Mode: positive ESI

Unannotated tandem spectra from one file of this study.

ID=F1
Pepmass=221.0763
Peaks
165.070;5
167.077;2
179.073;8
191.073;3
192.081;19
193.089;17
194.097;100

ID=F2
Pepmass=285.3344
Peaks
165.070;5
167.077;2
179.073;7
191.073;3
192.081;19
193.089;17
194.097;100
237.103;32
259.085;12

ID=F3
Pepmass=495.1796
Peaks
165.071;4
179.073;6
191.073;3
192.081;18
193.089;16
194.097;100
237.103;42
259.085;14

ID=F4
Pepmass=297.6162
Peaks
165.071;4
179.074;5
191.073;3
192.081;18
193.089;15
194.097;100
237.103;44
259.085;11

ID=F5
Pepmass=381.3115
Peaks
74.091;12
95.086;3
107.086;4
109.102;2
110.051;3
121.102;3
124.066;4
129.070;3
131.086;3
133.101;4
137.074;4
143.086;4
147.117;2
153.053;4
157.101;4
159.081;2
159.117;3
169.100;2
171.117;3
173.133;2
180.116;4
196.144;25
333.167;2
334.176;100

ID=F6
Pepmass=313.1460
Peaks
70.065;37
91.055;3
95.050;4
95.086;4
97.089;4
107.086;3
109.045;13
119.086;4
123.045;21
128.062;4
131.086;3
135.061;18
138.074;3
143.086;3
145.101;3
147.061;10
151.040;23
155.084;3
157.101;3
161.077;8
163.092;16
175.090;3
176.100;3
177.090;7
178.103;16
190.102;3
192.119;100
207.102;6

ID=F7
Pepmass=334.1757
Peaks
70.065;9
109.045;4
123.045;7
135.061;6
147.061;2
151.040;6
163.092;4
178.103;3
192.119;24
196.144;3
330.151;100
332.157;2
334.176;12

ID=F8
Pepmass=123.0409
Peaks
61.008;15
66.020;4
68.983;5
70.013;12
79.019;3
82.015;12
84.960;100
108.963;7
109.979;3
110.009;63

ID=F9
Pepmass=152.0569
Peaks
136.062;100

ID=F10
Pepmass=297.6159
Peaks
133.065;3
150.068;16
165.092;100
166.095;8
289.192;3

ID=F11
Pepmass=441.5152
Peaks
133.065;3
150.068;15
165.092;100
166.095;8
289.192;3

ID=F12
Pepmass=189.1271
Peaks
133.065;3
150.068;15
165.092;100
166.095;8

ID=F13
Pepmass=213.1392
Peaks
105.071;3
133.065;3
165.091;100
166.095;9

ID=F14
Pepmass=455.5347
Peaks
133.065;3
150.068;14
165.092;100
166.095;8
260.165;6
303.207;19

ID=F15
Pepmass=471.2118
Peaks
260.165;5
303.207;15
455.291;100
461.329;7

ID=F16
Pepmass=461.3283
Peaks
303.207;15
357.207;2
455.291;100

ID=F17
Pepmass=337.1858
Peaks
121.065;100
160.086;17
188.078;15
228.101;5
255.140;10
257.129;6
313.172;5

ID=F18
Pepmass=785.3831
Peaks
136.085;5
162.099;7
186.100;7
188.078;4
196.088;6
200.115;2
211.112;37
237.128;26
264.148;5
280.181;18
321.186;30
355.191;48
357.207;100
373.201;49
375.216;69
415.189;31

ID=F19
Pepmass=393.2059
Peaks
135.081;64
161.057;70
161.132;3
174.100;5
185.097;74
187.113;32
196.089;9
199.112;20
211.112;47
213.127;17
215.107;14
237.128;45
252.146;5
262.135;9
264.147;8
268.141;2
280.180;21
288.150;3
321.185;31
340.199;8
355.191;73
357.206;100
373.201;71
375.216;68
393.207;63

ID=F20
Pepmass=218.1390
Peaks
84.960;79
86.097;100

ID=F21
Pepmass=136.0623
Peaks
130.051;100

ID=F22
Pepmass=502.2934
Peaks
266.191;100
340.227;12
467.275;12
472.285;3
484.285;19

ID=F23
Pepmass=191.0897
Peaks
90.119;100

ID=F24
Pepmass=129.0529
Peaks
96.962;100
113.965;84
126.971;28

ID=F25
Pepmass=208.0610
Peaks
98.097;2
115.054;3
140.107;3
142.066;3
142.123;4
149.016;2
152.062;6
165.070;9
167.086;100
170.061;4
206.037;4
208.060;4

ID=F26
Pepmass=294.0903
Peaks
98.097;2
115.054;3
140.107;3
142.066;3
142.123;4
149.016;2
152.062;6
165.070;9
167.086;100
170.061;4
206.037;4
208.060;4
220.053;3
233.133;14
238.064;9
240.061;3
278.191;27
294.090;6

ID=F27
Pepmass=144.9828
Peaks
96.962;100
113.965;84
126.971;28

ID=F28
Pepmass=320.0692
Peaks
115.054;2
140.107;2
142.123;3
152.062;5
165.070;7
167.086;82
170.061;3
206.037;3
208.060;3
220.053;3
238.064;8
240.061;2
294.090;5
308.202;100

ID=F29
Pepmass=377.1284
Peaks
140.107;2
142.066;2
142.123;3
152.062;5
165.070;7
167.086;82
170.061;3
206.037;3
208.060;3
220.053;3
238.064;8
240.061;2
294.090;5
308.202;100

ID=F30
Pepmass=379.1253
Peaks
140.107;2
142.066;2
142.123;3
152.062;5
165.070;7
167.086;82
170.061;3
206.037;3
208.060;3
220.053;3
238.064;8
240.061;2
294.090;5
308.202;100
